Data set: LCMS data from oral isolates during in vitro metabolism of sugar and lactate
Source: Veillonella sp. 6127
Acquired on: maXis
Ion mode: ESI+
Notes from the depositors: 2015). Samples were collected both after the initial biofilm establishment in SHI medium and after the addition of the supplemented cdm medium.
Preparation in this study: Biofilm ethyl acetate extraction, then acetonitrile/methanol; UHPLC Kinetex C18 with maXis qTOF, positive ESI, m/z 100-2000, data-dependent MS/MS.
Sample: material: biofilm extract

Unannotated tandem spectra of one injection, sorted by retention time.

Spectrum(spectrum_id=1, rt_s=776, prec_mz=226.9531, msms=[(142.1596, 45), (143.9664, 42), (144.0022, 55), (158.9743, 60), (184.1064, 100), (184.9878, 24), (211.0965, 30), (225.1386, 76)])

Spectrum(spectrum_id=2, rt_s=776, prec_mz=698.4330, msms=[(92.0621, 7), (150.1323, 8), (184.0788, 36), (307.2938, 8), (321.2861, 9), (533.5403, 11), (561.5427, 31), (642.4583, 22), (642.9391, 8), (664.4562, 100), (664.9563, 58), (665.4664, 35), (665.9603, 18), (694.9357, 12)])

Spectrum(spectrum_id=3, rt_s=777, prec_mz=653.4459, msms=[(217.1117, 23), (241.2098, 21), (265.2797, 21), (358.2661, 23), (516.9398, 21), (611.3742, 22), (620.4265, 100), (620.9335, 70), (621.4269, 47), (621.9504, 23), (629.1088, 21), (650.4319, 27), (651.4261, 34), (651.9235, 34)])

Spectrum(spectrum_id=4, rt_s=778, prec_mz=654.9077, msms=[(132.9887, 5), (273.1847, 5), (294.9163, 5), (355.3815, 5), (520.9899, 5), (525.5789, 5), (617.1039, 5), (619.8119, 5), (620.4263, 100), (620.9316, 64), (621.4312, 19), (621.9326, 9), (622.4364, 5), (635.1409, 6)])

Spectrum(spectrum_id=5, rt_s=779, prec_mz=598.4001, msms=[(177.0901, 3), (177.1115, 5), (199.1278, 2), (265.2775, 2), (301.2228, 2), (358.2172, 2), (370.9354, 2), (435.8370, 2), (459.2910, 2), (538.3393, 2), (576.5687, 3), (595.9135, 2), (596.3940, 2), (598.4032, 100)])

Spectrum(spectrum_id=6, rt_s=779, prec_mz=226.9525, msms=[(159.9688, 62), (161.9660, 68), (167.1446, 97), (198.1321, 76), (207.1865, 97), (210.1072, 100), (225.1399, 59)])

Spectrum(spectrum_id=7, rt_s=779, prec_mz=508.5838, msms=[(155.1153, 16), (198.0481, 16), (212.9119, 14), (226.9562, 14), (233.9228, 16), (256.3076, 19), (270.3125, 12), (299.3571, 11), (329.1717, 14), (409.9134, 11), (464.8052, 11), (499.4354, 12), (506.5719, 19), (508.5863, 100)])

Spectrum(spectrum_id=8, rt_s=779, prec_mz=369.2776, msms=[(105.0682, 14), (149.1311, 12), (179.1727, 16), (184.0702, 13), (189.1678, 15), (217.0672, 14), (225.1668, 17), (265.2775, 15), (277.2077, 13), (300.8741, 12), (328.0786, 11), (331.2295, 16), (352.2307, 12), (369.2802, 100)])

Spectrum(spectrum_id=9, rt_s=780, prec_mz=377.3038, msms=[(107.9643, 5), (135.0114, 15), (184.0702, 8), (243.9464, 10), (273.2160, 11), (281.2249, 10), (306.8968, 10), (317.2775, 10), (330.8637, 7), (333.1338, 8), (348.9960, 10), (357.2686, 7), (377.3054, 100)])

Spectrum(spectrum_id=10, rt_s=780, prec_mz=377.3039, msms=[(124.9555, 10), (186.1042, 8), (197.9787, 10), (243.9385, 13), (249.0321, 13), (313.0356, 9), (317.1973, 15), (317.2823, 9), (318.2935, 7), (371.3147, 17), (375.2515, 11), (377.3011, 100)])

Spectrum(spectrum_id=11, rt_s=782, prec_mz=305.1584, msms=[(108.0748, 14), (109.0738, 14), (215.1806, 13), (218.8630, 10), (224.1113, 9), (274.1546, 11), (285.2867, 23), (289.1262, 18), (303.1546, 11), (305.1560, 100)])

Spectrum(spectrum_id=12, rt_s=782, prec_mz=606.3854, msms=[(150.1254, 13), (173.0793, 19), (198.8645, 12), (262.2008, 11), (329.2619, 14), (377.3136, 13), (576.3854, 100), (576.8866, 21), (584.1519, 12), (603.4595, 13), (604.4483, 14), (604.5468, 12), (604.5795, 13), (606.3921, 19)])

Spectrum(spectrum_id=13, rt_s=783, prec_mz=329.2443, msms=[(119.0860, 7), (212.8571, 6), (233.0898, 7), (250.2582, 7), (268.2681, 8), (285.2778, 6), (286.2821, 16), (287.2881, 6), (290.2235, 6), (308.8944, 7), (316.1806, 7), (326.3431, 7), (327.2303, 16), (329.2414, 100)])

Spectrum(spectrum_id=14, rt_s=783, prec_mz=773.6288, msms=[(167.9817, 12), (184.0729, 15), (195.0971, 13), (226.9458, 11), (329.2413, 10), (467.3627, 20), (468.3721, 11), (489.3525, 11), (490.3599, 13), (493.2355, 14), (517.3916, 16), (732.8389, 10), (770.5817, 14), (773.6235, 100)])

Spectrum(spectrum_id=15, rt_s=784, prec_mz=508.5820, msms=[(137.0058, 7), (183.1134, 7), (227.1784, 7), (236.9922, 7), (253.0998, 7), (256.2632, 9), (266.1697, 9), (281.8394, 8), (287.2476, 7), (342.1881, 7), (379.2681, 8), (381.2590, 7), (445.3436, 8), (508.5795, 100)])

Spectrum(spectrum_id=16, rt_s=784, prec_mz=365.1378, msms=[(158.9643, 19), (160.9677, 11), (226.9471, 8), (243.1190, 7), (264.2639, 6), (296.8966, 12), (311.1649, 7), (325.2510, 9), (326.2137, 11), (327.2497, 5), (360.8734, 8), (363.2037, 10), (363.2933, 10), (365.1358, 100)])

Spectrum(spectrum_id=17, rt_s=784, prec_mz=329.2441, msms=[(135.1163, 10), (177.1598, 8), (213.9242, 8), (246.0636, 7), (268.2667, 8), (269.2863, 8), (285.2813, 8), (286.2834, 16), (287.2545, 8), (289.2515, 16), (305.8762, 9), (311.3161, 9), (327.2269, 10), (329.2411, 100)])

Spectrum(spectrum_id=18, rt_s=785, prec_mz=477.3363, msms=[(173.0762, 17), (174.0819, 9), (184.8872, 7), (197.0947, 9), (205.1068, 11), (217.0971, 8), (218.9307, 8), (342.8809, 7), (379.7103, 11), (459.3669, 7), (474.4955, 8), (475.3200, 53), (475.3672, 7), (477.3350, 100)])

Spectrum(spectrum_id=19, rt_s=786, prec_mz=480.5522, msms=[(158.9668, 6), (173.9823, 6), (213.1537, 7), (226.9539, 6), (242.2885, 6), (281.9266, 5), (345.8838, 8), (368.7958, 8), (397.2197, 8), (419.3228, 6), (460.3270, 6), (464.6717, 5), (477.3203, 5), (480.5488, 100)])

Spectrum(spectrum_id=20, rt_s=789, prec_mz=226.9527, msms=[(126.1129, 24), (128.1436, 27), (128.9492, 35), (129.1459, 25), (141.9820, 25), (158.9635, 100), (171.0937, 24), (183.9549, 36), (185.2122, 22), (200.9667, 19), (210.1108, 24), (211.1275, 27), (225.1973, 38)])

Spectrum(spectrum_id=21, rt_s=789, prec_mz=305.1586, msms=[(150.1276, 5), (205.0956, 10), (207.2158, 3), (212.1872, 7), (215.1779, 6), (220.9202, 4), (287.2615, 4), (303.1259, 5), (303.2299, 6), (305.1570, 100)])

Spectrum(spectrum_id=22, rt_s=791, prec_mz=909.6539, msms=[(146.9832, 3), (158.9632, 2), (200.9497, 2), (308.8840, 2), (422.9371, 2), (581.8120, 2), (656.5997, 2), (787.2984, 2), (837.6879, 3), (837.7418, 2), (878.5197, 2), (903.6490, 2), (907.8260, 2), (909.6462, 100)])

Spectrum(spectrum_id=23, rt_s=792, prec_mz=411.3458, msms=[(130.9934, 8), (158.9667, 7), (184.0736, 5), (217.9277, 7), (222.1968, 6), (228.9037, 6), (233.1477, 9), (253.1475, 6), (264.2690, 5), (301.1401, 7), (359.3743, 7), (368.3829, 7), (409.2604, 6), (411.3411, 100)])

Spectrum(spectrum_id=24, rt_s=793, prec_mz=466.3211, msms=[(109.0951, 3), (110.1014, 4), (214.2561, 3), (243.9422, 3), (261.9475, 3), (265.9613, 3), (301.1365, 3), (449.8491, 4), (463.3548, 5), (464.1035, 3), (464.3020, 3), (464.4232, 3), (464.7442, 3), (466.3203, 100)])

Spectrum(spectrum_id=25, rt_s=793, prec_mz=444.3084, msms=[(149.1342, 8), (187.0421, 9), (255.0954, 7), (293.8730, 9), (308.8943, 8), (309.9761, 7), (314.8516, 10), (398.3546, 7), (404.2271, 7), (405.2961, 9), (427.2041, 7), (441.3127, 7), (442.7270, 8), (444.3036, 100)])

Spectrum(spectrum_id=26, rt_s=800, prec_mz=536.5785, msms=[(135.1142, 10), (136.1061, 9), (150.1370, 10), (158.9726, 10), (266.8006, 9), (284.2962, 17), (341.2140, 10), (453.7798, 9), (467.3400, 9), (493.3206, 10), (496.3453, 9), (517.3207, 10), (533.4506, 8), (536.5744, 100)])

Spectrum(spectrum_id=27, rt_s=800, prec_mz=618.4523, msms=[(269.2082, 77), (271.2253, 51), (297.2414, 86), (353.9563, 47), (393.9704, 74), (413.9649, 49), (414.0035, 39), (455.9886, 46), (477.4236, 41), (477.9962, 60), (540.0064, 92), (558.0193, 48), (616.5651, 100), (618.4507, 67)])

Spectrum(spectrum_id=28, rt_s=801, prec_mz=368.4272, msms=[(121.1036, 13), (138.9815, 7), (150.1325, 13), (152.1510, 7), (154.9649, 7), (155.0665, 8), (180.0857, 9), (218.9220, 9), (239.2343, 9), (299.2368, 7), (301.2089, 8), (329.2477, 8), (330.2525, 8), (368.4235, 100)])

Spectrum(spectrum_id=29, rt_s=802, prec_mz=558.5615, msms=[(158.9682, 12), (184.8873, 16), (190.8969, 11), (200.9582, 15), (218.9279, 11), (243.9441, 11), (268.9762, 17), (270.9706, 17), (273.2723, 12), (286.9107, 11), (521.3431, 11), (537.5535, 13), (556.3942, 12), (558.5564, 100)])

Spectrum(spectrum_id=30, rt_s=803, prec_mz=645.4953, msms=[(175.9511, 1), (200.9531, 1), (226.9526, 1), (234.9621, 1), (256.9549, 1), (270.9935, 1), (357.2021, 1), (359.2216, 1), (368.2298, 1), (573.3549, 1), (642.9349, 1), (643.4329, 1), (643.5370, 1), (645.4894, 100)])

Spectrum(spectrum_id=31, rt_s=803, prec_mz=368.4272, msms=[(107.9692, 7), (138.1379, 8), (147.1188, 8), (200.9579, 7), (216.9225, 8), (233.1080, 5), (250.0473, 8), (298.8578, 8), (312.1591, 6), (314.2583, 7), (321.1578, 7), (327.2329, 6), (366.1381, 7), (368.4258, 100)])

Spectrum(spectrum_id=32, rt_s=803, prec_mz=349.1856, msms=[(124.9954, 13), (129.9838, 12), (166.0599, 11), (183.0137, 8), (184.0721, 23), (191.0534, 13), (218.0333, 10), (232.9014, 8), (236.9278, 12), (253.9014, 11), (264.2729, 11), (284.0890, 8), (347.1646, 30), (349.1843, 100)])

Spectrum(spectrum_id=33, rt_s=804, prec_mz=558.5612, msms=[(135.0005, 21), (150.1259, 20), (158.9615, 20), (200.9528, 20), (239.2370, 22), (286.9123, 27), (306.2101, 19), (352.9140, 20), (362.9139, 23), (421.9051, 18), (422.8382, 23), (422.8873, 18), (555.1500, 21), (558.5554, 100)])

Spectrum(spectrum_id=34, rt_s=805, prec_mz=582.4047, msms=[(134.9982, 6), (202.9830, 7), (226.9501, 6), (243.9451, 9), (250.1826, 6), (264.2682, 10), (268.3039, 7), (311.9271, 7), (312.0677, 8), (444.9236, 7), (536.5759, 12), (552.2886, 6), (562.1070, 7), (582.3999, 100)])

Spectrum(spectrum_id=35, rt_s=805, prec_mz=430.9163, msms=[(158.9646, 18), (179.0001, 9), (226.9511, 100), (275.2032, 9), (279.2359, 11), (294.9348, 10), (337.1630, 11), (371.2338, 8), (374.1229, 12), (416.2873, 11), (428.3769, 10), (428.7312, 12), (429.2818, 11), (429.3294, 8)])

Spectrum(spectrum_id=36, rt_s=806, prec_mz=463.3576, msms=[(158.9617, 21), (191.1746, 13), (214.1163, 13), (226.9536, 29), (270.9762, 13), (271.9807, 17), (326.8827, 14), (387.2279, 14), (460.3312, 17), (460.3646, 29), (461.2957, 15), (461.3351, 81), (461.7970, 16), (463.3533, 100)])

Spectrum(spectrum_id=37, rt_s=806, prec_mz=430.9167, msms=[(107.9610, 6), (145.1030, 9), (158.9643, 11), (159.1122, 9), (161.1395, 7), (162.0579, 11), (209.9375, 7), (214.0930, 8), (222.8973, 7), (226.9504, 100), (271.2525, 9), (362.9218, 16), (429.2733, 9), (429.3176, 7)])

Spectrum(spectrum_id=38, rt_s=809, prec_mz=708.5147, msms=[(135.0029, 20), (184.0719, 30), (439.2021, 42), (495.2657, 100), (496.2660, 38), (551.3270, 80), (552.3332, 31), (564.5327, 20), (607.3912, 25), (663.4512, 59), (664.4507, 20), (665.4653, 25), (705.4827, 29), (708.5049, 99)])

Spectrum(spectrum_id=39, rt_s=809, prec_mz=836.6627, msms=[(121.0991, 3), (127.0106, 3), (146.9832, 3), (173.0775, 100), (174.0833, 7), (184.0716, 4), (200.9512, 4), (226.9514, 3), (491.4252, 3), (652.6016, 6), (653.6069, 5), (685.4369, 6), (686.4338, 3), (836.6544, 18)])

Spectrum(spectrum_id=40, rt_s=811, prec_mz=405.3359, msms=[(132.9802, 13), (135.0020, 26), (147.1165, 10), (184.0785, 21), (264.2672, 21), (266.0496, 11), (270.9720, 14), (323.2191, 11), (336.9037, 10), (345.3081, 10), (346.3090, 11), (398.8271, 14), (403.3430, 12), (405.3328, 100)])

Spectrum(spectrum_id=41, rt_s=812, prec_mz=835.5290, msms=[(170.1006, 1), (173.0788, 100), (174.0820, 9), (175.0838, 2), (175.1219, 4), (184.0695, 4), (185.0718, 2), (362.9181, 2), (652.5927, 2), (653.5854, 2), (653.6235, 2), (685.4328, 5), (708.8328, 2), (832.5718, 2)])

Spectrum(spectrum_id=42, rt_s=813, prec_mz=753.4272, msms=[(184.0747, 13), (330.2739, 7), (445.2641, 10), (550.8870, 7), (568.5145, 8), (620.2640, 7), (685.4349, 100), (686.4362, 50), (687.4469, 11), (691.9053, 7), (749.5233, 8), (750.5345, 21), (751.5488, 10), (753.4166, 10)])

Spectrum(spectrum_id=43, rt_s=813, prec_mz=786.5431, msms=[(107.0778, 20), (109.0535, 12), (122.0956, 100), (124.0845, 29), (184.0764, 51), (185.0779, 17), (276.9230, 14), (341.2907, 13), (551.3729, 17), (553.3374, 14), (579.9075, 15), (651.8732, 15), (784.5777, 21), (786.5384, 52)])

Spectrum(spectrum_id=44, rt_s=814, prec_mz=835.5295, msms=[(135.0007, 4), (158.9634, 2), (173.0783, 100), (174.0817, 6), (184.0777, 4), (226.9464, 4), (239.1851, 2), (652.5988, 5), (685.4291, 4), (685.4359, 5), (686.4340, 5), (831.7061, 3), (832.5824, 2), (833.5643, 3)])

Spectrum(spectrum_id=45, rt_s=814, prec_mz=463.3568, msms=[(175.0339, 5), (194.0834, 4), (214.2534, 6), (216.9243, 6), (226.9582, 4), (270.9710, 4), (329.9089, 6), (393.2079, 4), (419.3146, 5), (434.3048, 5), (441.8108, 5), (461.1519, 6), (461.3399, 8), (463.3532, 100)])

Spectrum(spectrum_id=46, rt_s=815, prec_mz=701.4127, msms=[(111.0747, 11), (184.0728, 92), (300.9503, 14), (308.2907, 23), (340.2733, 11), (430.9094, 25), (562.5168, 14), (563.5400, 100), (564.5441, 14), (698.9456, 12), (699.4121, 11), (699.4575, 12), (699.5593, 25), (701.4070, 54)])

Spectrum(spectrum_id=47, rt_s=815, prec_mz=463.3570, msms=[(120.9787, 3), (128.9491, 3), (132.9872, 4), (134.9961, 3), (180.0110, 5), (213.0812, 4), (226.9609, 5), (277.2312, 3), (328.8830, 3), (422.9493, 3), (451.0067, 3), (460.3308, 4), (461.3404, 13), (463.3554, 100)])

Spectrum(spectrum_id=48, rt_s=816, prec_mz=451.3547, msms=[(135.0038, 22), (155.1805, 20), (200.9497, 14), (216.9300, 15), (226.9538, 18), (254.2824, 10), (298.0331, 15), (298.8651, 17), (404.2113, 8), (436.3643, 8), (448.3213, 16), (449.3370, 29), (451.3535, 100)])

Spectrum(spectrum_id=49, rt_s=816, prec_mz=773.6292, msms=[(109.1049, 10), (110.0681, 11), (150.1283, 13), (173.0725, 10), (265.9557, 11), (490.3849, 10), (511.0114, 10), (517.3383, 10), (517.3817, 10), (566.8911, 10), (685.4452, 14), (686.4139, 12), (770.5243, 19), (773.6228, 100)])

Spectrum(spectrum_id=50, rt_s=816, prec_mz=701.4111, msms=[(166.1165, 10), (184.0705, 66), (226.9546, 22), (323.2982, 11), (430.9120, 26), (440.3436, 10), (495.2621, 15), (561.5228, 11), (562.5216, 12), (563.5399, 100), (564.5437, 21), (685.4346, 10), (699.5643, 16), (701.4058, 24)])

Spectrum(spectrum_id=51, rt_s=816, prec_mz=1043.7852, msms=[(175.9487, 14), (216.9212, 16), (294.9489, 13), (381.1895, 14), (381.3333, 100), (382.3362, 15), (685.4409, 39), (686.4442, 15), (687.4284, 18), (719.3365, 12), (836.6514, 17), (837.6509, 14), (1041.6515, 12), (1043.7717, 26)])

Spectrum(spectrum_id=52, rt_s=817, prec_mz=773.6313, msms=[(135.0122, 18), (155.1136, 17), (184.0717, 26), (226.9495, 29), (331.7368, 16), (443.2969, 18), (467.3739, 23), (489.3513, 22), (498.8999, 19), (517.3691, 21), (518.3798, 21), (685.4394, 16), (771.4940, 19), (773.6226, 100)])

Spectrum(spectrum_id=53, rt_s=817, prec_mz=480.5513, msms=[(109.0972, 8), (210.9510, 6), (215.1398, 9), (216.9200, 8), (228.2328, 18), (242.2824, 8), (245.9388, 7), (284.2940, 7), (285.9305, 7), (326.3470, 9), (441.2946, 8), (442.2941, 12), (478.3333, 10), (480.5482, 100)])

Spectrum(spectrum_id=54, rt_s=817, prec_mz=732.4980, msms=[(164.0249, 18), (184.0765, 33), (243.9454, 25), (552.3268, 22), (589.5507, 41), (590.5582, 41), (591.5621, 18), (686.4304, 25), (687.4426, 54), (688.4366, 100), (689.4384, 26), (729.6001, 25), (730.5728, 35), (732.4920, 23)])

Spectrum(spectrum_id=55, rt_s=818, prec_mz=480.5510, msms=[(116.1036, 8), (150.1228, 8), (216.9243, 13), (256.2642, 15), (347.2546, 9), (423.3507, 10), (436.4102, 8), (436.9799, 9), (440.1475, 9), (441.2951, 31), (442.3151, 11), (478.3487, 24), (478.5432, 8), (480.5490, 100)])

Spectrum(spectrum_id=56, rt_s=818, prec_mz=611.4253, msms=[(173.0784, 9), (200.9513, 13), (201.9554, 8), (270.9775, 9), (299.1956, 8), (309.1640, 10), (324.1721, 10), (343.0028, 8), (407.9492, 8), (474.9315, 13), (488.8878, 9), (543.8102, 9), (604.4756, 8), (611.4241, 100)])

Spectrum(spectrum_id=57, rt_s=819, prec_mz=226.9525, msms=[(98.9570, 35), (111.0811, 36), (116.9630, 50), (125.1314, 41), (130.9525, 37), (132.9529, 39), (143.9619, 52), (158.9612, 41), (161.9670, 42), (167.0643, 48), (184.2028, 100), (198.1214, 44), (211.1304, 50), (225.1944, 49)])

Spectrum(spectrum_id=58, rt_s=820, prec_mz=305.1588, msms=[(212.2395, 6), (263.1591, 9), (274.1352, 8), (303.1447, 6), (305.1589, 100)])

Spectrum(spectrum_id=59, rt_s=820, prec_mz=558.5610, msms=[(150.1239, 13), (189.1631, 10), (200.9483, 18), (226.9476, 10), (228.1308, 10), (247.1421, 10), (281.2121, 11), (298.8240, 12), (322.2187, 12), (352.8923, 11), (386.8800, 13), (421.9066, 9), (556.4302, 15), (558.5580, 100)])

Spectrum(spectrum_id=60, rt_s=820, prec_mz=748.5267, msms=[(120.9679, 25), (136.1130, 15), (149.1271, 15), (164.0149, 19), (167.9793, 22), (178.0884, 14), (180.0458, 17), (212.8923, 16), (230.0375, 15), (401.9341, 17), (464.3845, 16), (685.4351, 24), (709.5385, 19), (748.5169, 100)])

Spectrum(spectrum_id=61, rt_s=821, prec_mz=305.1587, msms=[(209.1512, 5), (213.2292, 9), (303.1155, 8), (303.1397, 5), (303.1917, 5), (305.1567, 100)])

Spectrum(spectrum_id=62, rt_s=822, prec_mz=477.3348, msms=[(135.0076, 30), (202.9578, 29), (208.8980, 28), (256.2636, 100), (256.3037, 30), (270.9736, 78), (275.0353, 28), (342.8663, 33), (419.3227, 28), (459.3075, 32), (460.3317, 34), (461.3571, 28), (475.3228, 54), (477.3341, 98)])

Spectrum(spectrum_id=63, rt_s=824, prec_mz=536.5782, msms=[(252.2684, 8), (264.2707, 19), (265.2721, 6), (271.3318, 6), (284.2953, 12), (285.2977, 6), (317.9106, 5), (340.3562, 7), (520.5125, 16), (521.5151, 7), (532.8441, 6), (533.3616, 6), (534.3987, 6), (536.5765, 100)])

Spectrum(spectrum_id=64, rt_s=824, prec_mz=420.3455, msms=[(153.1421, 10), (156.9958, 9), (159.1149, 13), (216.9205, 20), (218.9236, 10), (226.9511, 10), (228.9583, 13), (277.1951, 12), (280.9420, 11), (297.2678, 14), (332.9672, 9), (349.0559, 12), (379.3039, 13), (420.3435, 100)])

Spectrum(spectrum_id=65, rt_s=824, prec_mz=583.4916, msms=[(135.0017, 12), (150.1253, 20), (158.9626, 17), (175.9569, 14), (244.8729, 11), (265.9561, 11), (270.9811, 16), (362.9198, 13), (536.5809, 16), (537.5840, 13), (581.2800, 17), (581.3760, 11), (581.4585, 14), (583.4907, 100)])

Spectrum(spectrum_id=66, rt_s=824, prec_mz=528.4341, msms=[(158.9620, 34), (257.9327, 22), (274.1782, 21), (308.9509, 25), (398.3831, 23), (425.3271, 20), (459.3207, 27), (480.5076, 29), (481.5161, 23), (495.3561, 28), (524.6024, 21), (525.4157, 26), (525.8202, 24), (528.4291, 100)])

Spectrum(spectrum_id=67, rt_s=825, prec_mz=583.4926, msms=[(129.9861, 12), (150.1316, 13), (158.9673, 13), (226.9497, 11), (244.9974, 11), (264.2774, 11), (311.9313, 11), (362.9397, 16), (536.5817, 17), (537.5834, 14), (567.4006, 11), (581.3580, 11), (581.4490, 12), (583.4894, 100)])

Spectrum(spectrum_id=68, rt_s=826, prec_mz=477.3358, msms=[(135.0001, 24), (200.9498, 27), (217.1091, 21), (228.2254, 30), (242.2854, 23), (256.2603, 100), (269.1788, 23), (270.9805, 29), (284.2932, 34), (292.8747, 21), (353.0793, 21), (412.7755, 23), (441.3050, 22), (475.2975, 34)])

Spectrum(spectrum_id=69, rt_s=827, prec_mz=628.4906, msms=[(135.0032, 11), (150.1269, 18), (151.1329, 12), (200.9556, 21), (258.1245, 12), (281.1455, 20), (281.1689, 17), (309.1258, 11), (326.1841, 11), (344.1467, 11), (359.2115, 12), (559.4552, 11), (560.4976, 100), (561.5007, 40)])

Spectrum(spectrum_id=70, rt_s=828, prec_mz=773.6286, msms=[(156.1169, 11), (174.9631, 11), (196.1213, 10), (217.1049, 15), (226.9539, 12), (363.9243, 10), (467.3809, 14), (489.3499, 17), (579.5193, 12), (580.8150, 11), (653.6187, 10), (771.4777, 13), (771.6033, 17), (773.6248, 100)])

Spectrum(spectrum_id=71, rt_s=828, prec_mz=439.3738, msms=[(129.9911, 14), (135.0009, 18), (173.1216, 14), (216.9193, 13), (226.9542, 11), (243.9366, 13), (300.8990, 10), (304.9865, 13), (419.3763, 13), (421.3308, 11), (423.3677, 11), (437.2360, 18), (437.3256, 10), (439.3763, 100)])

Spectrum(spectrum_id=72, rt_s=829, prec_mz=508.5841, msms=[(167.1058, 6), (216.9215, 5), (242.2856, 8), (307.9163, 7), (313.9805, 6), (374.9058, 6), (377.1248, 7), (419.4291, 6), (464.3547, 6), (465.3665, 21), (466.3712, 13), (506.5229, 6), (506.5633, 7), (508.5817, 100)])

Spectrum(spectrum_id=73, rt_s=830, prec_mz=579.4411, msms=[(135.0042, 8), (147.1144, 8), (195.0983, 8), (209.0720, 9), (216.9215, 9), (237.0755, 8), (282.9571, 8), (367.3262, 10), (443.9262, 8), (515.9999, 8), (536.4333, 9), (536.5855, 8), (576.3291, 10), (579.4391, 100)])

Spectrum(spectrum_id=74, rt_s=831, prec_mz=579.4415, msms=[(147.1241, 6), (159.1202, 6), (195.1024, 10), (260.1141, 7), (283.2485, 7), (326.3152, 7), (375.9394, 6), (380.3435, 7), (444.9586, 5), (511.0347, 6), (576.8837, 7), (577.4235, 8), (577.4903, 6), (579.4365, 100)])

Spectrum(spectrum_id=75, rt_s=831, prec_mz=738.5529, msms=[(135.0032, 6), (150.1267, 7), (151.1293, 7), (184.0750, 8), (218.9282, 7), (265.9706, 6), (401.2285, 6), (474.9369, 6), (480.5197, 6), (604.8243, 6), (667.9274, 6), (735.4972, 6), (736.5325, 6), (738.5490, 100)])

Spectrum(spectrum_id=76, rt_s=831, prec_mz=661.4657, msms=[(120.9680, 18), (126.0303, 20), (195.1013, 16), (235.1367, 17), (261.1293, 17), (306.8766, 19), (359.2207, 21), (405.2089, 24), (452.2890, 19), (467.3658, 16), (590.5052, 18), (592.5004, 25), (659.4362, 20), (661.4650, 100)])

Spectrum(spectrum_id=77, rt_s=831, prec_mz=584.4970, msms=[(132.9897, 13), (135.0031, 15), (150.1351, 14), (226.9514, 20), (265.9562, 15), (283.2653, 20), (336.9156, 14), (362.9315, 21), (379.9301, 19), (447.9947, 13), (537.5807, 21), (582.3699, 20), (582.9031, 15), (584.4920, 100)])

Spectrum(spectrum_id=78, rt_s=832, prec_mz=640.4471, msms=[(113.0913, 8), (161.1148, 8), (195.1526, 8), (347.2218, 7), (371.1776, 8), (383.9268, 10), (409.2654, 8), (420.9062, 8), (516.8370, 7), (596.8676, 9), (638.4474, 10), (638.4977, 11), (638.6127, 15), (640.4433, 100)])

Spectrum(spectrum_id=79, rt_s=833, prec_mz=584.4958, msms=[(107.9634, 47), (128.1439, 41), (134.9732, 52), (150.1223, 46), (176.0653, 40), (200.9501, 44), (226.9505, 41), (309.9980, 41), (329.2520, 58), (338.9792, 44), (536.5696, 39), (581.4628, 61), (582.4619, 57), (584.4940, 100)])

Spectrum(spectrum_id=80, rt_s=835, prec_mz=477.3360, msms=[(116.1081, 22), (135.0016, 55), (136.0064, 23), (158.9654, 24), (242.2858, 24), (255.9296, 23), (256.2602, 33), (270.9828, 32), (273.1051, 21), (284.3114, 21), (312.3395, 22), (475.2599, 22), (475.3675, 30), (477.3297, 100)])

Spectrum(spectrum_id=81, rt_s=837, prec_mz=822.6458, msms=[(135.0034, 19), (184.0714, 19), (185.9908, 18), (197.9765, 19), (219.0315, 22), (341.2219, 18), (403.1847, 20), (627.9126, 20), (679.5769, 18), (756.5528, 21), (785.5261, 18), (786.5209, 21), (819.6743, 21), (822.6473, 100)])

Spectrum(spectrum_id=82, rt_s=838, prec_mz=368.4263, msms=[(107.9675, 14), (148.9768, 8), (197.9764, 7), (216.9189, 9), (226.9484, 7), (300.1126, 6), (302.0534, 8), (310.3100, 5), (313.2232, 5), (327.2247, 6), (350.3404, 6), (366.1422, 8), (366.3673, 12), (368.4248, 100)])

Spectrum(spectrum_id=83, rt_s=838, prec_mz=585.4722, msms=[(135.0044, 17), (150.1285, 25), (158.9671, 15), (173.0730, 8), (269.0356, 10), (286.2242, 10), (299.1894, 9), (303.1870, 11), (311.9353, 11), (448.9814, 12), (457.8765, 9), (582.3657, 10), (583.4650, 14), (585.4692, 100)])

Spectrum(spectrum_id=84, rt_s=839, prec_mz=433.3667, msms=[(158.9647, 14), (161.0593, 7), (226.9520, 22), (227.9556, 7), (228.9617, 7), (265.9598, 10), (294.9463, 9), (373.3628, 10), (402.1943, 7), (416.6546, 8), (417.3252, 6), (419.1527, 6), (431.2670, 6), (433.3645, 100)])

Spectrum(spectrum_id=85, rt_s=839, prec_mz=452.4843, msms=[(102.0899, 5), (128.1057, 4), (158.9648, 3), (196.0908, 4), (200.1991, 4), (223.1210, 4), (228.2341, 10), (228.2726, 4), (256.2717, 4), (298.3123, 4), (368.1779, 4), (433.3940, 4), (450.3515, 6), (452.4832, 100)])

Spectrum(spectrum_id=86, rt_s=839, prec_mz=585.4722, msms=[(151.1295, 11), (158.9638, 9), (162.0560, 15), (226.9543, 11), (244.9761, 10), (271.2437, 11), (311.9162, 9), (315.0222, 11), (398.3480, 11), (452.9882, 12), (554.8899, 13), (583.3755, 13), (583.5012, 12), (585.4669, 100)])

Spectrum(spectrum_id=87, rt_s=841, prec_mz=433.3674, msms=[(129.9935, 8), (150.1232, 12), (158.9638, 31), (159.1154, 12), (226.9526, 62), (227.9566, 19), (228.9527, 13), (297.0624, 12), (320.8704, 9), (367.1743, 10), (373.3474, 8), (430.3493, 12), (431.3567, 8), (433.3652, 100)])

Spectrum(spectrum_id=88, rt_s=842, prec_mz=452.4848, msms=[(135.0012, 10), (172.1658, 12), (201.2073, 10), (214.2570, 10), (228.2339, 9), (228.9558, 8), (256.2564, 14), (256.3058, 12), (312.3190, 9), (382.8519, 10), (433.4067, 11), (437.3351, 8), (450.3704, 9), (452.4836, 100)])

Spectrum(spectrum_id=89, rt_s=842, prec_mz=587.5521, msms=[(150.1230, 11), (270.9850, 12), (315.2097, 12), (338.9651, 10), (388.2014, 10), (394.1253, 10), (543.4686, 10), (553.7939, 10), (584.4650, 10), (584.8809, 9), (585.3912, 12), (585.4730, 44), (585.5790, 11), (587.5507, 100)])

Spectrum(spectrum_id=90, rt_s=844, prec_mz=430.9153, msms=[(90.9761, 7), (132.9830, 14), (150.1304, 10), (158.9622, 25), (173.0730, 15), (184.8824, 15), (217.9255, 15), (226.9509, 100), (294.9326, 6), (362.0023, 13), (378.3554, 7), (428.3622, 12), (429.2789, 13), (429.3293, 11)])

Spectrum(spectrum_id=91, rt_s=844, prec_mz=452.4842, msms=[(114.0543, 13), (166.9826, 14), (200.2033, 14), (200.9503, 13), (228.2299, 21), (229.2327, 15), (314.9974, 10), (370.2926, 11), (383.2722, 14), (435.4887, 12), (449.3637, 12), (450.2179, 10), (450.3561, 33), (452.4796, 100)])
